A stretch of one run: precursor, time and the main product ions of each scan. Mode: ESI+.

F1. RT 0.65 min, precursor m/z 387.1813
69.0352 / 1, 77.0394 / 1, 79.0543 / 1, 93.0702 / 1, 105.0704 / 40, 119.0500 / 2, 121.0649 / 7, 129.0515 / 1, 133.0668 / 1, 147.0636 / 2
175.0141 / 17, 201.1255 / 1, 219.1377 / 2, 227.0478 / 2, 231.0772 / 3, 267.1216 / 3, 275.0653 / 4, 281.0999 / 2, 331.1304 / 55, 369.1740 / 2
369.1996 / 1, 387.1870 / 100

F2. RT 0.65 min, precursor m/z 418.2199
69.0353 / 1, 107.0890 / 1, 108.0906 / 1, 117.0734 / 1, 118.0721 / 1, 119.0854 / 41, 120.0888 / 38, 121.0914 / 10, 122.0975 / 2, 131.0569 / 1
133.0641 / 2, 135.0819 / 5, 136.0835 / 4, 137.0881 / 2, 147.0628 / 1, 249.1103 / 1, 283.1412 / 1, 284.1527 / 1, 383.2105 / 1, 401.1927 / 3
401.2173 / 3, 418.2190 / 100

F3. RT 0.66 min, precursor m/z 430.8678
69.0342 / 3, 81.0324 / 2, 105.0708 / 5, 107.0889 / 2, 111.0406 / 2, 119.0862 / 21, 120.0942 / 2, 129.0541 / 3, 133.0658 / 100, 135.0784 / 4
147.0651 / 6, 151.0740 / 10, 264.1295 / 6, 279.1223 / 34, 280.1193 / 7, 281.1355 / 4, 297.1325 / 85, 413.1979 / 13, 413.2284 / 4, 414.1897 / 6
414.2104 / 5, 415.2140 / 48

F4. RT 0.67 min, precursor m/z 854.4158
414.2031 / 1, 437.1918 / 46, 438.1954 / 97, 439.1510 / 1, 439.1981 / 100, 440.2014 / 48, 453.1748 / 2, 454.1658 / 4, 703.3588 / 2, 717.3093 / 3
837.3948 / 14, 854.4067 / 96

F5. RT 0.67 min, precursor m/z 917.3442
453.1635 / 23, 503.1353 / 100, 917.3359 / 37

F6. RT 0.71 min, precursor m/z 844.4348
119.0869 / 8, 135.0842 / 2, 263.1255 / 2, 279.1231 / 6, 281.1358 / 4, 395.1882 / 5, 397.1935 / 1, 398.2361 / 2, 413.1955 / 22, 415.2106 / 100
429.1195 / 1, 430.2134 / 57, 432.2380 / 53, 453.1674 / 9, 454.1672 / 2, 454.1831 / 3, 455.1636 / 2, 456.1509 / 1, 469.1906 / 2, 659.5862 / 8
659.6166 / 5, 844.4235 / 40

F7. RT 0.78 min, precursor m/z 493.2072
83.0510 / 1, 119.0859 / 1, 147.0184 / 2, 165.0299 / 2, 175.0168 / 5, 181.0265 / 1, 275.0701 / 3, 313.1169 / 3, 321.0261 / 3, 331.1294 / 25
339.0365 / 3, 369.1711 / 1, 377.0928 / 8, 387.1919 / 14, 395.1029 / 30, 433.1469 / 16, 437.1344 / 1, 437.1527 / 2, 448.2072 / 2, 451.1648 / 93
476.1859 / 2, 493.2120 / 100

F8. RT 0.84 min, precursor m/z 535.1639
341.0659 / 1, 415.2097 / 2, 416.2206 / 1, 437.1629 / 2, 437.1931 / 10, 451.7184 / 1, 453.1685 / 100, 475.1469 / 18, 535.1689 / 34

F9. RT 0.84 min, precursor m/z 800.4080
119.0854 / 10, 135.0803 / 3, 201.1212 / 1, 263.1274 / 2, 281.1410 / 6, 295.1150 / 1, 313.1211 / 13, 369.1826 / 55, 386.2075 / 31, 387.1845 / 1
397.2065 / 1, 399.1992 / 2, 413.9042 / 2, 414.2278 / 1, 415.2105 / 100, 432.2364 / 23, 437.1823 / 1, 800.4174 / 27

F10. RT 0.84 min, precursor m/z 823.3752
407.1801 / 3, 408.1869 / 4, 409.1713 / 29, 437.1917 / 100, 438.1987 / 4, 439.1980 / 5, 453.1678 / 10, 454.1673 / 6, 455.1674 / 12, 787.3184 / 2
823.3741 / 68

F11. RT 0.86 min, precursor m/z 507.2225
111.0901 / 3, 165.0351 / 3, 175.0140 / 6, 230.2482 / 3, 231.0690 / 2, 231.2591 / 2, 275.0671 / 3, 300.2849 / 2, 313.1141 / 1, 331.1287 / 17
377.0947 / 12, 387.1917 / 13, 395.1004 / 21, 423.1487 / 1, 433.1498 / 3, 433.1651 / 7, 439.1897 / 2, 439.2104 / 2, 445.1433 / 2, 447.2138 / 1
451.1639 / 100, 507.2238 / 13

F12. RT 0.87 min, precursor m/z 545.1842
88.1124 / 2, 425.1346 / 2, 425.1552 / 3, 489.1174 / 100, 543.4679 / 2, 545.1807 / 92

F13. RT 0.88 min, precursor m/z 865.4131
119.0841 / 2, 337.1170 / 1, 416.2060 / 2, 433.1671 / 2, 433.1880 / 5, 433.2476 / 2, 434.1788 / 6, 437.1547 / 2, 437.1920 / 31, 449.1501 / 1
450.2104 / 4, 451.1523 / 54, 451.2076 / 100, 451.7250 / 2, 453.1669 / 84, 454.1835 / 1, 467.1848 / 3, 479.2395 / 2, 481.2200 / 3, 495.2223 / 5
497.2262 / 2, 865.4144 / 54

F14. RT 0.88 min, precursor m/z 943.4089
409.1691 / 3, 437.1932 / 24, 438.2059 / 1, 473.1454 / 69, 489.1177 / 1, 529.0942 / 2, 529.2071 / 100, 545.1857 / 2, 883.3337 / 1, 943.4033 / 72

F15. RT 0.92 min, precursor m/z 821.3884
407.1835 / 80, 423.1542 / 5, 435.8053 / 1, 437.1919 / 100, 453.1656 / 22, 479.2361 / 3, 821.3804 / 51

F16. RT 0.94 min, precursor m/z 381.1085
102.1287 / 7, 103.1269 / 2, 116.0520 / 1, 119.0841 / 1, 171.0713 / 1, 239.1349 / 4, 299.1457 / 2, 321.1304 / 3, 321.1920 / 1, 321.2309 / 3
364.3178 / 1, 381.1110 / 100

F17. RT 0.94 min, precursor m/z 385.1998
83.0517 / 1, 105.0703 / 5, 119.0843 / 2, 133.0643 / 100, 151.0726 / 1, 171.1176 / 1, 233.1149 / 1, 235.1313 / 3, 251.1263 / 51, 325.1711 / 1
367.1842 / 3, 385.2014 / 14

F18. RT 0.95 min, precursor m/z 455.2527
59.0628 / 26, 438.3599 / 1, 453.7335 / 1, 455.2524 / 100

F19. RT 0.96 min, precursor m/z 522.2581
88.1126 / 1, 105.0707 / 4, 119.0487 / 2, 260.9969 / 4, 265.1086 / 4, 337.0207 / 6, 337.0374 / 4, 337.2817 / 1, 385.1705 / 4, 393.0853 / 37
437.2028 / 2, 449.1484 / 100, 466.1800 / 2, 505.2203 / 26

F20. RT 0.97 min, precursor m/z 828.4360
119.0857 / 22, 263.1207 / 15, 263.1342 / 8, 274.2665 / 3, 318.2933 / 5, 318.3110 / 2, 372.3044 / 49, 372.3214 / 26, 397.1971 / 81, 414.2289 / 100
414.2611 / 2, 415.2129 / 79, 415.2509 / 3, 432.2393 / 87, 437.1698 / 6, 741.4387 / 8, 828.4397 / 35

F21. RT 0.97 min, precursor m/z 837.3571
415.2087 / 2, 421.2089 / 1, 422.1993 / 1, 423.1583 / 57, 423.2710 / 4, 437.2104 / 6, 438.1888 / 4, 439.2032 / 3, 453.1693 / 100, 495.1803 / 1
495.2012 / 5, 495.2205 / 6, 495.2494 / 1, 775.3915 / 2, 837.3542 / 17

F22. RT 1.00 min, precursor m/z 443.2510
59.0615 / 21, 117.0725 / 1, 119.0847 / 12, 147.1136 / 5, 263.1279 / 1, 264.1275 / 1, 318.2905 / 2, 323.2319 / 4, 383.1351 / 1, 383.1765 / 2
397.2012 / 2, 398.1920 / 2, 426.1990 / 1, 426.2412 / 6, 443.2567 / 100

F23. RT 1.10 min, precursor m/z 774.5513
256.2545 / 2, 256.2637 / 1, 274.2755 / 27, 304.3005 / 2, 318.2992 / 100, 339.2862 / 2

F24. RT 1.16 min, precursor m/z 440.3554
57.0794 / 1, 85.1005 / 1, 88.1151 / 2, 89.0595 / 7, 119.0843 / 4, 133.0871 / 11, 141.1668 / 1, 177.1138 / 8, 180.9845 / 2, 195.1207 / 1
198.9867 / 1, 221.1327 / 4, 229.2190 / 4, 273.2462 / 1, 282.2784 / 1, 283.1759 / 22, 335.3014 / 3, 379.2990 / 1, 405.3011 / 4, 423.2319 / 1
423.3323 / 70, 440.3549 / 100

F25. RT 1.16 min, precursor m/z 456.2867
59.0618 / 2, 88.1137 / 2, 98.0976 / 2, 119.0843 / 1, 138.1264 / 1, 156.1384 / 16, 397.1894 / 1, 397.2085 / 1, 398.2379 / 1, 438.2810 / 1
439.2411 / 1, 439.3312 / 2, 456.2832 / 100

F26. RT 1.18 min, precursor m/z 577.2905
59.0630 / 4, 89.0578 / 1, 165.0965 / 1, 177.1176 / 1, 233.1908 / 1, 275.2806 / 1, 277.2300 / 1, 281.1461 / 1, 297.2607 / 1, 388.2834 / 3
419.1799 / 6, 419.2058 / 1, 448.2774 / 3, 471.1757 / 1, 472.1750 / 1, 533.1480 / 1, 559.3685 / 5, 560.3810 / 11, 560.4216 / 1, 575.5505 / 1
577.2885 / 100

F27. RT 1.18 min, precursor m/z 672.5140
230.2465 / 1, 274.2732 / 100, 543.1968 / 1, 590.3195 / 1, 599.2551 / 2, 655.3165 / 11, 672.5122 / 17

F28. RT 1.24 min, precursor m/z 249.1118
69.0346 / 3, 71.0520 / 1, 79.0551 / 2, 99.0450 / 2, 103.0556 / 3, 105.0695 / 12, 107.0871 / 3, 128.0636 / 1, 133.0645 / 100, 143.0871 / 2
151.0742 / 4, 219.1106 / 1, 219.1173 / 2, 231.1059 / 5, 234.1408 / 2, 249.1124 / 40

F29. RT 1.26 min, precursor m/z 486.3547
59.0626 / 1, 71.0615 / 4, 88.1126 / 35, 119.0829 / 1, 133.0644 / 2, 133.0856 / 1, 173.1307 / 2, 189.1268 / 1, 199.0743 / 1, 261.1101 / 1
283.1729 / 2, 314.2954 / 1, 319.1483 / 1, 337.1646 / 1, 359.2808 / 1, 399.2591 / 6, 427.2263 / 5, 451.2737 / 3, 451.3396 / 1, 451.3756 / 1
469.2592 / 8, 486.3540 / 100

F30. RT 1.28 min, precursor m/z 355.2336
59.0630 / 100, 81.0702 / 5, 119.0819 / 5, 119.0909 / 14, 149.0222 / 27, 159.1138 / 9, 175.0146 / 14, 205.0825 / 11, 221.1199 / 4, 243.0647 / 7
279.1603 / 10, 299.1349 / 18, 303.3003 / 3, 321.3073 / 8, 338.1768 / 41, 338.2845 / 3, 338.3470 / 16

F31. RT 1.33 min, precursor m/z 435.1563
57.0706 / 1, 82.9853 / 1, 117.0133 / 3, 120.0910 / 2, 147.0220 / 2, 147.1118 / 1, 148.1205 / 2, 165.0312 / 4, 183.0389 / 3, 229.0041 / 12
230.0005 / 1, 280.1190 / 2, 354.3187 / 1, 362.1018 / 5, 376.2571 / 1, 377.1483 / 1, 379.1099 / 3, 417.1614 / 4, 418.1631 / 84, 418.2220 / 2
435.1626 / 100

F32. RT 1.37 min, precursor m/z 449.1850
83.0503 / 2, 117.0105 / 9, 129.0096 / 1, 147.0203 / 8, 149.0357 / 2, 159.0203 / 1, 165.0305 / 2, 179.0477 / 1, 213.0077 / 3, 215.0812 / 1
243.0175 / 31, 323.1743 / 1, 331.0901 / 1, 353.1945 / 1, 361.0975 / 4, 371.1933 / 1, 375.1104 / 1, 376.1164 / 2, 387.1464 / 1, 417.1570 / 12
432.1760 / 14, 449.1843 / 100

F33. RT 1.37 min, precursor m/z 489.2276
59.0625 / 20, 105.0698 / 2, 119.0867 / 6, 120.0895 / 2, 133.0627 / 2, 134.0674 / 1, 135.0806 / 1, 177.1231 / 1, 249.1084 / 3, 250.1197 / 2
282.1398 / 2, 310.1740 / 1, 369.1739 / 1, 383.1596 / 2, 392.3310 / 1, 392.3465 / 1, 415.2038 / 3, 415.2304 / 2, 416.2129 / 10, 431.1556 / 1
472.2786 / 15, 489.2260 / 100

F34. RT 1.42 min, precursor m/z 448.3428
85.0299 / 1, 147.1189 / 1, 205.0432 / 1, 215.1430 / 1, 223.0512 / 9, 241.0640 / 1, 243.0181 / 1, 268.1672 / 1, 271.2076 / 3, 279.1151 / 6
319.0504 / 5, 335.1778 / 5, 375.1124 / 19, 431.1739 / 100, 448.3409 / 49

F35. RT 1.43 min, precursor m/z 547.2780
59.0630 / 10, 113.0979 / 2, 119.0851 / 8, 124.9993 / 2, 133.0645 / 2, 133.0835 / 2, 165.0924 / 2, 178.1189 / 1, 184.0729 / 15, 185.0795 / 2
247.2141 / 1, 292.2436 / 3, 336.2493 / 1, 336.2786 / 1, 383.1385 / 5, 403.2304 / 2, 404.2314 / 4, 413.1998 / 2, 529.3721 / 3, 530.3770 / 20
545.6497 / 1, 547.2746 / 100

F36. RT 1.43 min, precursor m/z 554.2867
91.0533 / 1, 117.0715 / 1, 140.1140 / 1, 145.1056 / 3, 184.0709 / 7, 326.1989 / 3, 354.2777 / 1, 355.0779 / 1, 365.2983 / 2, 368.2798 / 2
413.2683 / 100, 474.3392 / 3, 494.3423 / 1, 496.3393 / 22, 511.2581 / 2, 513.1242 / 2, 537.3991 / 5, 554.2856 / 97

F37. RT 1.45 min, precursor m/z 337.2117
59.0624 / 96, 84.0831 / 1, 109.1012 / 3, 116.0571 / 3, 119.0886 / 1, 125.1004 / 1, 133.0670 / 4, 153.0320 / 2, 159.1176 / 7, 172.1111 / 5
187.1096 / 9, 192.1786 / 2, 204.0898 / 2, 216.9438 / 2, 245.1603 / 3, 254.1474 / 4, 261.1067 / 2, 279.0923 / 15, 281.1294 / 2, 301.1528 / 3
319.2721 / 7, 337.2147 / 100

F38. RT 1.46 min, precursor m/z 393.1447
57.0711 / 1, 59.0619 / 3, 149.0233 / 10, 150.0309 / 8, 151.0282 / 8, 169.0414 / 2, 206.0919 / 8, 251.1798 / 2, 269.1849 / 2, 275.1646 / 4
280.1569 / 4, 292.2053 / 2, 292.2295 / 2, 333.1743 / 1, 333.1824 / 5, 375.2799 / 2, 376.2520 / 33, 376.2734 / 5, 393.1451 / 100

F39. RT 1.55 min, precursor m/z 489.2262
59.0633 / 23, 105.0712 / 26, 119.0478 / 6, 119.0880 / 15, 133.0828 / 4, 135.0809 / 9, 185.0941 / 3, 211.0670 / 3, 249.1066 / 11, 249.1270 / 4
265.1006 / 11, 293.1071 / 5, 357.2847 / 14, 369.1685 / 4, 383.1494 / 7, 415.2335 / 21, 416.2172 / 51, 431.2124 / 6, 472.2666 / 20, 472.2854 / 22
487.7084 / 5, 489.2306 / 100

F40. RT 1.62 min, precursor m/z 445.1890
59.0638 / 2, 85.0302 / 6, 86.0333 / 1, 145.0472 / 1, 147.1198 / 2, 159.0807 / 1, 213.1633 / 1, 215.1428 / 2, 223.0515 / 10, 241.0672 / 2
241.1908 / 2, 257.0358 / 2, 271.2046 / 5, 279.1160 / 5, 297.1302 / 3, 333.0639 / 6, 335.1781 / 4, 367.2810 / 1, 368.2967 / 1, 385.2973 / 1
389.1299 / 25, 445.1902 / 100

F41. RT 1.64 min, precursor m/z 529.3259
59.0636 / 12, 95.0839 / 1, 119.0903 / 1, 387.2841 / 2, 388.2886 / 11, 441.1660 / 3, 469.1667 / 1, 470.2830 / 4, 473.1110 / 11, 473.1345 / 5
473.1505 / 2, 485.1942 / 3, 511.3163 / 2, 512.2759 / 2, 512.3089 / 3, 529.3264 / 100

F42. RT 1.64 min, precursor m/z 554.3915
104.1060 / 2, 184.0736 / 11, 313.2743 / 1, 413.3005 / 1, 413.3180 / 1, 457.2126 / 2, 478.3283 / 7, 496.3383 / 100, 518.2521 / 1, 554.3935 / 18

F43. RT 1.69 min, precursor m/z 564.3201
88.1134 / 23, 119.0863 / 4, 129.0569 / 1, 133.0665 / 1, 149.0532 / 1, 191.0704 / 1, 229.0090 / 2, 279.1222 / 2, 367.2019 / 1, 395.1818 / 1
413.1941 / 6, 413.2194 / 1, 435.1689 / 6, 477.2143 / 5, 477.2339 / 1, 491.2308 / 1, 547.2350 / 2, 547.2672 / 11, 547.3190 / 1, 562.5032 / 2
562.5351 / 1, 564.3207 / 100

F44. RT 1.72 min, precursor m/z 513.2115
89.0612 / 5, 133.0873 / 10, 134.0877 / 3, 177.1110 / 4, 178.1155 / 1, 250.9850 / 11, 283.1709 / 1, 327.2023 / 24, 328.2061 / 22, 393.1809 / 2
457.1524 / 100, 495.3913 / 3, 496.3926 / 13, 513.2109 / 55

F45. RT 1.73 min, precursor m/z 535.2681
59.0630 / 16, 229.0025 / 1, 363.1703 / 1, 435.1833 / 1, 477.2227 / 1, 533.5746 / 1, 535.2694 / 100

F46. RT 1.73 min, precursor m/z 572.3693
86.0980 / 1, 104.1104 / 1, 125.0002 / 1, 146.9867 / 1, 184.0737 / 25, 425.3284 / 1, 467.2519 / 1, 513.2465 / 2, 513.2703 / 1, 554.3305 / 1
554.3669 / 8, 555.4400 / 1, 572.3669 / 100

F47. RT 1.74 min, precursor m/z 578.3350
88.1139 / 15, 101.0735 / 1, 102.1288 / 5, 119.0872 / 2, 183.0414 / 1, 228.9997 / 1, 237.1662 / 4, 282.2802 / 17, 283.2614 / 1, 300.2913 / 14
309.1315 / 2, 321.2199 / 1, 435.1699 / 5, 457.1982 / 27, 477.2047 / 1, 491.2269 / 2, 491.2530 / 1, 518.2548 / 24, 518.2972 / 2, 533.2940 / 2
561.2949 / 1, 578.3389 / 100

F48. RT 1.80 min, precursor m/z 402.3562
133.0634 / 1, 282.1786 / 2, 283.2613 / 69, 301.1252 / 1, 321.2371 / 2, 342.0872 / 1, 343.1945 / 24, 344.1930 / 2, 353.2631 / 1, 367.3084 / 1
385.2536 / 1, 385.3193 / 2, 402.3550 / 100

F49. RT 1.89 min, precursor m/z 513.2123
184.0728 / 1, 186.0769 / 1, 250.9827 / 2, 393.1770 / 1, 457.1511 / 100, 495.3575 / 1, 513.2151 / 40

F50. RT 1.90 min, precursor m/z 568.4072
104.1083 / 2, 184.0733 / 11, 492.3431 / 5, 510.3551 / 100, 568.4058 / 19

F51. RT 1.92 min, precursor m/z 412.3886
59.0628 / 35, 83.0826 / 1, 100.1102 / 1, 173.1177 / 1, 377.3059 / 3, 394.3552 / 5, 395.2428 / 1, 395.3102 / 12, 395.3705 / 5, 412.3922 / 100

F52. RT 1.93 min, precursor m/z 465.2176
119.0842 / 9, 147.0152 / 4, 165.0296 / 5, 167.0634 / 7, 175.0169 / 7, 195.1172 / 5, 197.0712 / 13, 213.0499 / 7, 220.1234 / 30, 223.1495 / 10
225.0743 / 11, 235.1484 / 100, 237.1658 / 37, 259.0119 / 22, 281.1094 / 7, 313.1356 / 4, 331.1352 / 14, 331.1511 / 39, 433.1722 / 4, 447.1710 / 9
448.2344 / 22, 448.2486 / 6

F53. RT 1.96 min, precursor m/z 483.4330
89.0613 / 18, 90.0636 / 4, 133.0852 / 28, 134.0891 / 11, 177.1120 / 15, 178.1155 / 7, 195.1230 / 4, 221.1382 / 2, 222.1417 / 2, 239.1514 / 5
240.1535 / 3, 283.1756 / 100, 284.1792 / 96, 465.3151 / 2, 465.3791 / 2, 466.3818 / 58, 481.8828 / 2

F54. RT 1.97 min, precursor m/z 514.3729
184.0731 / 2, 185.0724 / 1, 186.0722 / 3, 250.9889 / 1, 367.2910 / 1, 393.1793 / 1, 394.1811 / 2, 457.1511 / 22, 457.2081 / 2, 458.1550 / 100
479.4196 / 1, 494.3402 / 1, 496.3496 / 4, 514.3668 / 37

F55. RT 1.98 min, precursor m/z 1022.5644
473.2687 / 4, 492.3430 / 100, 510.3568 / 2, 511.3455 / 1, 511.3675 / 2, 512.3589 / 2, 532.3367 / 59

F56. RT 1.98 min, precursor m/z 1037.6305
59.0644 / 4, 104.1051 / 5, 473.2634 / 15, 510.3549 / 99, 528.3179 / 10, 528.3349 / 24, 530.3023 / 5, 531.2587 / 39, 532.2559 / 26, 532.2779 / 11
532.3385 / 88, 532.3633 / 21, 533.3561 / 21, 535.3881 / 16, 547.2328 / 5, 547.2906 / 21, 548.2797 / 32, 548.3369 / 21, 549.2888 / 100, 558.3213 / 22
1033.6090 / 15

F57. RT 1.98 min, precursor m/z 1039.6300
104.1087 / 1, 411.1790 / 1, 473.2560 / 5, 473.2946 / 2, 490.2159 / 2, 510.3469 / 7, 510.3682 / 10, 530.3682 / 2, 531.2697 / 7, 532.2816 / 9
532.3375 / 100, 533.2886 / 2, 533.3229 / 2, 548.2979 / 9, 548.3577 / 1, 549.2961 / 14, 550.3061 / 2, 785.0146 / 4, 1039.6171 / 43

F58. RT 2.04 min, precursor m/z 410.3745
59.0619 / 29, 149.0190 / 1, 393.2929 / 2, 410.3693 / 100

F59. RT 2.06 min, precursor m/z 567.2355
59.0629 / 12, 507.2572 / 1, 525.2328 / 3, 526.2379 / 8, 526.2773 / 1, 567.2376 / 100

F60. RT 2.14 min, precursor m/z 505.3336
117.0108 / 8, 147.0194 / 1, 147.0267 / 2, 165.0297 / 11, 183.0401 / 6, 228.9997 / 23, 232.1198 / 1, 240.2352 / 4, 285.1552 / 2, 377.0884 / 15
379.1136 / 10, 433.1490 / 2, 433.1651 / 4, 433.1775 / 1, 435.1676 / 45, 435.2003 / 4, 470.3459 / 5, 488.2324 / 21, 488.2597 / 10, 489.2210 / 12
505.3324 / 100

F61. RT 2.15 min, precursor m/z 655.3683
123.0912 / 5, 124.0826 / 16, 125.0813 / 3, 125.1064 / 100, 167.0774 / 3, 167.1535 / 6, 219.1763 / 9, 371.2007 / 16, 377.2581 / 7, 508.2792 / 5
532.2703 / 3, 637.3001 / 9, 638.3178 / 6, 653.2601 / 6

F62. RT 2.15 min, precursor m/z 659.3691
87.0569 / 13, 89.0648 / 1, 127.0938 / 3, 128.0759 / 2, 128.1160 / 3, 129.1033 / 56, 129.1362 / 3, 130.1172 / 1, 133.0827 / 1, 177.1101 / 1
265.1663 / 1, 459.2939 / 1, 460.2863 / 6, 508.2744 / 2, 657.2560 / 1, 659.3672 / 100

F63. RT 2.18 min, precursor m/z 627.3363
97.0764 / 100, 139.1212 / 10, 301.1456 / 7, 509.2759 / 3, 531.2713 / 1, 532.2575 / 4, 610.2385 / 30, 610.2761 / 21, 610.4838 / 5

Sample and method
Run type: pooled QC
Study: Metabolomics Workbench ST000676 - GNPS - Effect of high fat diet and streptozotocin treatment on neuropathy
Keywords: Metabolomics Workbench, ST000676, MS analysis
